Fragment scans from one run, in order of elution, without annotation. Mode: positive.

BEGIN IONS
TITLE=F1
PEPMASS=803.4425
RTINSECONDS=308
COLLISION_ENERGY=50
179.0623 937
189.5724 921
226.6772 999
379.9406 927
END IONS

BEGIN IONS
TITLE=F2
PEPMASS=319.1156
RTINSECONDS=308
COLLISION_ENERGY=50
50.6788 881
53.5839 947
56.9454 853
61.2021 870
72.1664 909
100.1003 925
126.7054 976
150.0293 928
229.6173 999
END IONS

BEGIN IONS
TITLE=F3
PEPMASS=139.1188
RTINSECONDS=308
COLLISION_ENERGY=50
44.0486 20
46.0643 48
47.0532 137
92.1102 999
139.1195 50
END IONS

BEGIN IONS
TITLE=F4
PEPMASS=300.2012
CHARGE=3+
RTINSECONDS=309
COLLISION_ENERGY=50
122.5448 891
204.7363 889
270.4642 920
322.8151 972
357.8980 965
424.4818 999
END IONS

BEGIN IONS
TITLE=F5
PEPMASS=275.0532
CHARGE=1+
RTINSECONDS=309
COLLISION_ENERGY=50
54.5859 850
82.8683 932
93.5311 766
149.6238 859
150.7036 724
151.5225 890
166.7405 952
243.4041 999
END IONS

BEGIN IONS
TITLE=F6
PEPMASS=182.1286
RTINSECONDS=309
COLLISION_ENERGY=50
145.2656 431
167.1049 999
END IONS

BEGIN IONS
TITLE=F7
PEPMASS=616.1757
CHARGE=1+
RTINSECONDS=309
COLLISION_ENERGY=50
467.0983 22
468.1038 42
469.1083 17
470.1192 16
471.1251 14
481.1111 23
482.1185 75
483.1264 125
484.1344 14
496.1349 34
497.1421 409
498.1499 659
557.1630 647
616.1762 999
END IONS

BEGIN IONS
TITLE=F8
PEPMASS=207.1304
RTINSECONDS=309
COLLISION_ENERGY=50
85.0287 999
86.0318 765
87.0329 910
89.0839 410
136.8547 393
END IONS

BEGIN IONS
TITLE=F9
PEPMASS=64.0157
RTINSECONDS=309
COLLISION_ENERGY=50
44.8417 897
52.3125 877
58.2609 999
60.4616 939
END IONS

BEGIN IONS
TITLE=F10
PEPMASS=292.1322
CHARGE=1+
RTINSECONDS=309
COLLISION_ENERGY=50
58.5889 999
60.0805 968
80.1478 910
191.0374 925
END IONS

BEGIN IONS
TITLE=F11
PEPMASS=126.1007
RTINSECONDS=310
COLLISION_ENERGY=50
67.0384 200
79.8959 198
109.0742 346
126.1013 999
END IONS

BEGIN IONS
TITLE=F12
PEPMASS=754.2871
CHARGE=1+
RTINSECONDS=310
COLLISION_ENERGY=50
121.1124 421
303.2415 457
498.1473 508
557.1627 782
616.1774 999
END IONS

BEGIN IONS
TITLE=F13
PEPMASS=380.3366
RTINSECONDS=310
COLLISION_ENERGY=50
56.8039 867
66.5094 955
67.6785 837
85.4602 874
95.7693 874
136.2866 979
315.4343 999
END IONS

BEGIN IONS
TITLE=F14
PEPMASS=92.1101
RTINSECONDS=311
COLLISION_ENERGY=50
42.0338 115
44.0487 218
46.0642 506
47.0532 999
92.1102 630
END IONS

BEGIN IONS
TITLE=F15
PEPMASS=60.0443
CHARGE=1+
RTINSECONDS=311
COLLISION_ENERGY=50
42.0338 13
43.0178 351
60.0443 999
END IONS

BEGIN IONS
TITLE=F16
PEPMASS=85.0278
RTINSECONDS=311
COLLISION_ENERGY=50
40.2395 44
57.0333 62
61.5433 47
70.2030 43
77.8291 44
85.0284 999
END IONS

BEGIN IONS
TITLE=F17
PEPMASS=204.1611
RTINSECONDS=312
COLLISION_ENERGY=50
60.0807 125
85.0283 999
144.1022 31
145.0496 58
END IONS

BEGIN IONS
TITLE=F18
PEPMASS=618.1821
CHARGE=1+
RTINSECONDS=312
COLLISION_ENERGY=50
344.7473 139
500.1412 160
501.1372 999
560.1555 569
END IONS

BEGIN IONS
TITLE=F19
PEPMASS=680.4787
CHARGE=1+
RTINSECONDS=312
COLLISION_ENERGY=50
144.1735 768
148.7467 831
170.2313 831
191.8267 784
210.4387 883
252.2517 883
424.5870 999
END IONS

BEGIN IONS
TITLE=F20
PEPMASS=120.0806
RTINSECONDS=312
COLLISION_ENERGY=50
102.0915 522
103.0542 300
120.0808 999
END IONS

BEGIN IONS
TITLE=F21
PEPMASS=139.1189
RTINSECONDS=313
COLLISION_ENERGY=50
44.0485 18
46.0642 43
47.0532 133
92.1102 999
139.1193 46
END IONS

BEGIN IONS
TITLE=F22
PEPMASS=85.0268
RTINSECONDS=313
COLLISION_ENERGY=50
46.2957 65
54.5373 51
57.0335 110
60.7643 58
85.0283 999
END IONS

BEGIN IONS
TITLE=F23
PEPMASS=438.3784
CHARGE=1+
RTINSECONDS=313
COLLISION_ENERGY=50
71.9358 551
89.0595 999
178.9706 602
185.8295 599
END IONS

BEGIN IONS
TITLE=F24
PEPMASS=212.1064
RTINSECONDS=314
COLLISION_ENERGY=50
50.1914 349
58.0652 999
60.5640 349
130.2464 332
168.0693 347
177.3184 330
END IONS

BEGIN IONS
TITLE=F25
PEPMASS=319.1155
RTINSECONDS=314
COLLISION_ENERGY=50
52.9668 877
85.0576 999
92.9521 931
94.0073 838
END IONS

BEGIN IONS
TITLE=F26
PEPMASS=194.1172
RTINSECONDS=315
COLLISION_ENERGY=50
60.9929 279
95.0333 307
135.0444 999
147.0429 299
194.1175 746
END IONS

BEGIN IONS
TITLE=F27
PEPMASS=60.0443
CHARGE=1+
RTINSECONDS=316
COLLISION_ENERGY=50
42.0337 13
43.0178 348
60.0443 999
END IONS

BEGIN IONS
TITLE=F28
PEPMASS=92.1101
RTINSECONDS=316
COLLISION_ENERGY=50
42.0336 132
44.0486 270
46.0642 409
47.0532 999
92.1101 750
END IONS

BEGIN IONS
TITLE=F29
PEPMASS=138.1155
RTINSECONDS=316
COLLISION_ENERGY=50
63.0829 90
91.1068 999
92.1104 324
END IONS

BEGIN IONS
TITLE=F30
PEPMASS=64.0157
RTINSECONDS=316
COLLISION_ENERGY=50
41.7412 774
42.8715 781
43.6152 808
45.4770 826
45.5429 919
46.0169 787
46.6970 785
52.5671 927
53.6371 773
54.6437 881
59.5705 811
60.5429 903
60.9582 999
61.1795 989
END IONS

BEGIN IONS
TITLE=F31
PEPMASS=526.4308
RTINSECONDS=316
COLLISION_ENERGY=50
60.3493 490
89.0599 999
102.2221 468
121.7767 449
146.8706 401
END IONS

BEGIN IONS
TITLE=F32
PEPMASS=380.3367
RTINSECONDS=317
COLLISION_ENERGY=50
107.3230 999
118.4522 967
END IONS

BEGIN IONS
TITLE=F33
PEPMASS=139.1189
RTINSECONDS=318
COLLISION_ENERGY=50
44.0486 18
46.0643 36
47.0532 131
74.0865 36
92.1102 999
121.0397 17
139.1220 67
END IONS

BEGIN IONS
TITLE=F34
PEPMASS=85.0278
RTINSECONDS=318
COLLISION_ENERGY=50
61.0123 52
69.2979 67
85.0283 999
END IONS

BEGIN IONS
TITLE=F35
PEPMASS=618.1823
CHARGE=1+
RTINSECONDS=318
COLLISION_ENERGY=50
187.2313 287
500.1432 270
501.1435 885
560.1531 999
END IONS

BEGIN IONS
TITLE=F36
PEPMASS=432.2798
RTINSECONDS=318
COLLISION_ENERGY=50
75.0826 999
83.6318 866
99.7716 829
261.2721 790
269.8737 813
END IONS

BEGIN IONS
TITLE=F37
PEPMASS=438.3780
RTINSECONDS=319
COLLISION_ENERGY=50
58.7861 629
89.0601 999
103.7692 601
107.5499 629
232.6965 588
258.7796 609
410.6768 574
END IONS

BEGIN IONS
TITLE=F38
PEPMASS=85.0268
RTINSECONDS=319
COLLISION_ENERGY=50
42.5473 69
42.6531 67
46.7018 66
57.0335 101
63.6018 73
64.2862 84
64.6906 80
71.6862 76
85.0283 999
END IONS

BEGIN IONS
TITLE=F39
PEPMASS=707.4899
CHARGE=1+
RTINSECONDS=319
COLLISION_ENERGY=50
84.9542 999
186.2342 897
425.7310 923
593.8727 969
END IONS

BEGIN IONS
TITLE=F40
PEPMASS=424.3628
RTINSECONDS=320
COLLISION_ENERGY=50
54.2146 986
76.8366 999
80.6728 847
189.9995 991
343.2304 971
END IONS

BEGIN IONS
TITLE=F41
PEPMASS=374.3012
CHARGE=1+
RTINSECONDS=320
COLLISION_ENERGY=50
74.7386 887
80.5801 875
148.2711 822
164.3422 901
166.5219 999
223.7640 868
END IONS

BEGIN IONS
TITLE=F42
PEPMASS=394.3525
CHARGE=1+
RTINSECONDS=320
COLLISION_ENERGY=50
56.9777 586
89.0599 616
93.9571 520
394.3488 999
END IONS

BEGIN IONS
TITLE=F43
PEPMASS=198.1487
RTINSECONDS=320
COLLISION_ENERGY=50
98.9877 418
133.0961 506
156.0803 509
198.1490 999
END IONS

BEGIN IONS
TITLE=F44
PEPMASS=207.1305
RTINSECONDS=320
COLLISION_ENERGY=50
85.0285 999
86.0320 938
87.0328 705
88.0165 584
88.0354 563
121.9666 625
134.1607 529
162.0773 537
END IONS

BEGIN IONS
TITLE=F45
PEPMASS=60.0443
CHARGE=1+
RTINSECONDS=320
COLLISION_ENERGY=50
42.0338 18
43.0178 366
60.0444 999
END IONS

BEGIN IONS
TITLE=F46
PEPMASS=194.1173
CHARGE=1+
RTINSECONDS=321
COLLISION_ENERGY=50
52.9543 146
58.0653 284
135.0441 999
194.1177 494
END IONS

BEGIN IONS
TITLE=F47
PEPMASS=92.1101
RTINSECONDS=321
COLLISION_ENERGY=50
41.4251 211
43.2225 240
47.0533 999
67.8236 234
68.4283 240
74.0866 395
87.6336 221
92.1104 975
END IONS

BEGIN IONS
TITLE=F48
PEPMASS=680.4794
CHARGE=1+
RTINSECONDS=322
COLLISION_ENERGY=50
100.7214 999
152.6094 836
180.9173 926
628.7006 871
END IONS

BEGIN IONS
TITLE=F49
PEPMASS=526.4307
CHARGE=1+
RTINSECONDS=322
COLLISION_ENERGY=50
89.0599 999
108.3016 450
125.9585 426
169.7849 468
396.5233 452
445.6605 405
END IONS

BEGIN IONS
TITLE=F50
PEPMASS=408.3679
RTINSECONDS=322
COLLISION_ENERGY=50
65.9218 999
205.9243 850
222.4045 859
END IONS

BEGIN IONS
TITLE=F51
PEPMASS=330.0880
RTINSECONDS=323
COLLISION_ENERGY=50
67.2045 604
138.3649 670
142.2010 630
151.9149 622
164.3855 650
196.6676 633
228.4347 999
244.3128 705
END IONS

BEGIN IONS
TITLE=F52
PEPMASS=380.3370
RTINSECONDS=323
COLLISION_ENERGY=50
61.1043 881
68.7011 843
94.8766 999
107.7472 949
136.3492 878
179.5487 921
289.3334 901
END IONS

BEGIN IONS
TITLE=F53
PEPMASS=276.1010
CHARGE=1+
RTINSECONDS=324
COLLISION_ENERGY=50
93.8369 264
94.5381 275
141.0119 519
200.0858 999
201.2661 306
236.3884 330
242.8467 286
END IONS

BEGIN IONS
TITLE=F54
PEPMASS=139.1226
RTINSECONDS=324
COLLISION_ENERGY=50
44.0485 22
47.0532 95
74.0866 143
92.1102 999
121.0398 13
139.1217 56
END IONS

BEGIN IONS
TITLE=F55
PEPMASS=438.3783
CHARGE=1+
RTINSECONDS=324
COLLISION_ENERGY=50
89.0597 999
98.9676 654
291.5817 619
388.9467 693
END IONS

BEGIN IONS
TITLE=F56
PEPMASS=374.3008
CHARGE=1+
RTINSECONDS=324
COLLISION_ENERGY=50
79.4205 799
154.9020 965
262.0055 999
END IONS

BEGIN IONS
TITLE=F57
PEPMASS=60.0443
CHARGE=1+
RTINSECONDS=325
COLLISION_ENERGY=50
42.0337 15
43.0178 359
60.0443 999
END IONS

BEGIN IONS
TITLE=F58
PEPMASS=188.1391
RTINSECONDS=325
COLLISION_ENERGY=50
51.3117 722
62.9158 818
70.2116 999
126.6139 978
END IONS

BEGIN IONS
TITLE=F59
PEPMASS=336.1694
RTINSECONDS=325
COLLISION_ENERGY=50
81.0657 895
273.0800 999
318.8116 922
END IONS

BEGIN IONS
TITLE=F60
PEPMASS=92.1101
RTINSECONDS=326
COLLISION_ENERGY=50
42.0329 107
44.0487 275
47.0531 694
74.0867 724
92.1102 999
END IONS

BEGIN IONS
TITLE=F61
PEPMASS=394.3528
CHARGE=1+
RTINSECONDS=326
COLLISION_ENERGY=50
72.5526 999
96.2959 890
105.1706 910
116.4885 790
120.7968 769
383.8476 943
END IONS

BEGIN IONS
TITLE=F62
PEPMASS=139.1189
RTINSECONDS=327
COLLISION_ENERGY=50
44.0485 23
47.0532 96
74.0866 150
92.1102 999
139.1214 47
END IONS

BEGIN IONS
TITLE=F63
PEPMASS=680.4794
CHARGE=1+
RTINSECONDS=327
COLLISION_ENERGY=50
105.3650 999
167.2920 877
175.0024 903
225.1988 978
243.5082 889
358.4276 836
END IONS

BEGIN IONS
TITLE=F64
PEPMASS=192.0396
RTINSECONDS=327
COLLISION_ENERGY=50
45.0335 948
60.0809 999
93.9712 260
95.9773 282
121.0596 293
146.1171 414
END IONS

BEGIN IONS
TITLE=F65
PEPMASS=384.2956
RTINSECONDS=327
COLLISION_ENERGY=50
53.4302 941
53.8333 999
89.3470 926
90.1910 947
111.2601 885
127.8343 938
END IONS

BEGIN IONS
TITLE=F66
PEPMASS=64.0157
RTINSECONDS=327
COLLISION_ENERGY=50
47.4277 756
50.5627 999
END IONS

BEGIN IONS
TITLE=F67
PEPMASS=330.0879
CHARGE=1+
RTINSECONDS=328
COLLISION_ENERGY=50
50.7078 999
50.8059 816
112.2726 828
132.8869 806
233.1965 882
END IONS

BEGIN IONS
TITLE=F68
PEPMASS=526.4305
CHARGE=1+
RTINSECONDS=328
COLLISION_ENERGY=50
59.0704 424
89.0596 999
126.1030 368
186.8341 459
457.3211 375
END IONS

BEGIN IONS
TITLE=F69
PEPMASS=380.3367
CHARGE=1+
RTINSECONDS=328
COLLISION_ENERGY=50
62.9352 720
89.0599 999
116.9210 802
364.0940 994
END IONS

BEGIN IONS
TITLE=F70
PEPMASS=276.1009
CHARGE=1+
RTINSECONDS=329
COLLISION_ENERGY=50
58.0651 182
64.0501 141
64.8948 159
141.0123 454
200.0851 999
245.9973 146
END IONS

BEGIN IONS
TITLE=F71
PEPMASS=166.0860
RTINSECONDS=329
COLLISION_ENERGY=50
42.6910 147
49.1604 134
53.6530 105
74.4930 131
103.0541 153
120.0807 999
166.0835 981
END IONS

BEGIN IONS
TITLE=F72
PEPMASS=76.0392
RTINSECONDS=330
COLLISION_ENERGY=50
59.0730 666
76.0393 999
END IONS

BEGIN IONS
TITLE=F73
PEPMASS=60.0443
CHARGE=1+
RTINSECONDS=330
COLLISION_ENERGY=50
42.0338 15
43.0178 349
60.0444 999
END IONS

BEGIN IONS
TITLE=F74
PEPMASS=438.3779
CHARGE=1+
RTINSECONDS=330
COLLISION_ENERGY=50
83.7280 541
84.1254 707
89.0601 999
113.0947 683
133.0861 681
END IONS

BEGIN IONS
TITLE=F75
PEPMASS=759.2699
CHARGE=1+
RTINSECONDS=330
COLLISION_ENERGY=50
136.0255 67
365.3447 53
497.1427 306
498.1516 459
557.1633 671
616.1766 999
END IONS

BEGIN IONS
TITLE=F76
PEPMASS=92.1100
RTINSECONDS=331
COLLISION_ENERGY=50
44.0487 250
47.0532 691
61.0644 146
74.0866 617
92.1102 999
END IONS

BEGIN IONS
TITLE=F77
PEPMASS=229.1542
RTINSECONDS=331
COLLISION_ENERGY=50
70.0652 537
136.8738 267
142.0857 363
229.1540 999
END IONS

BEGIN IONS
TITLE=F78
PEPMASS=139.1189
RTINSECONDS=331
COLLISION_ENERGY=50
44.0486 28
47.0532 99
74.0866 165
92.1102 999
139.1206 44
END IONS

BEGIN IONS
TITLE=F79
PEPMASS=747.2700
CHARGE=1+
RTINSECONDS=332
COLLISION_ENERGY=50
199.1368 62
243.7643 65
483.1239 194
497.1439 363
498.1494 636
557.1642 729
616.1766 999
744.5905 66
END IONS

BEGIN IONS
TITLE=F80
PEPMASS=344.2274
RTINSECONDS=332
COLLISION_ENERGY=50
77.3975 999
END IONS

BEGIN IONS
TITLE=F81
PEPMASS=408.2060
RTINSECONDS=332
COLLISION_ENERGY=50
62.9303 264
122.0716 999
144.1017 568
369.8866 269
END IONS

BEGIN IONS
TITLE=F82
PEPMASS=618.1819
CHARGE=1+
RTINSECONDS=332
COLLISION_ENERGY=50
67.4961 159
71.4679 150
109.5648 136
136.3471 149
137.4007 144
182.8067 138
228.3920 149
339.4695 163
501.1400 999
506.6316 156
560.1548 470
END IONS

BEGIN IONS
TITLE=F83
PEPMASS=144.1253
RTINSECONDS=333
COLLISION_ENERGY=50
58.0651 999
72.0806 70
84.0807 783
102.0549 115
144.1255 98
END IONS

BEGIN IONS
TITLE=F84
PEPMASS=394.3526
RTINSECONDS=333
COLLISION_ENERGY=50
61.3495 783
78.2666 890
92.5067 853
94.4941 736
142.3111 821
160.5721 741
394.3493 999
END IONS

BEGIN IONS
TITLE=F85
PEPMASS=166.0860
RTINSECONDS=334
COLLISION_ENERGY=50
40.8543 102
49.9759 97
51.1924 102
53.5651 103
69.2912 92
120.0806 744
166.0839 999
END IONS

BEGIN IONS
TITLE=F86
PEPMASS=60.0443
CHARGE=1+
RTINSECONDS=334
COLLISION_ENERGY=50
42.0338 14
43.0178 362
60.0443 999
END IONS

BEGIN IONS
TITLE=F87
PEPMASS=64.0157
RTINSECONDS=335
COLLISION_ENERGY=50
45.8622 831
47.1324 968
48.8318 964
50.4186 840
57.5876 995
59.9733 999
62.1538 917
END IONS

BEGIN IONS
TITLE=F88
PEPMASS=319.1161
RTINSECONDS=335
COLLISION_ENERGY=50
61.7093 773
62.2522 776
66.9571 947
67.5650 822
79.4046 999
242.8875 939
END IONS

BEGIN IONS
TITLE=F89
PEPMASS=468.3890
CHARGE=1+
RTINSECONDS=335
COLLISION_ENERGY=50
55.8265 671
57.0700 672
89.0599 999
105.1669 816
105.6416 603
262.5193 803
262.5597 682
END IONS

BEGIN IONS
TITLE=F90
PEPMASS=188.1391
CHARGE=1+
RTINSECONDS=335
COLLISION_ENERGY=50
49.9778 999
56.0126 852
END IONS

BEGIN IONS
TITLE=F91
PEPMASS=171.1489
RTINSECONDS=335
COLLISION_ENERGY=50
46.0652 929
55.0540 339
72.0445 999
89.0711 404
171.1506 519
END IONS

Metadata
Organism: Homo sapiens (uninfected)
Instrument: Thermo Orbitrap Exploris 240
Sample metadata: time: 8 h; material: red blood cells; health: uninfected; treatment: vehicle (DMSO); chromatography: HILIC; Atlantis Premier BEH Z-HILIC (100 x 2.1mm, 1.7um)
Title: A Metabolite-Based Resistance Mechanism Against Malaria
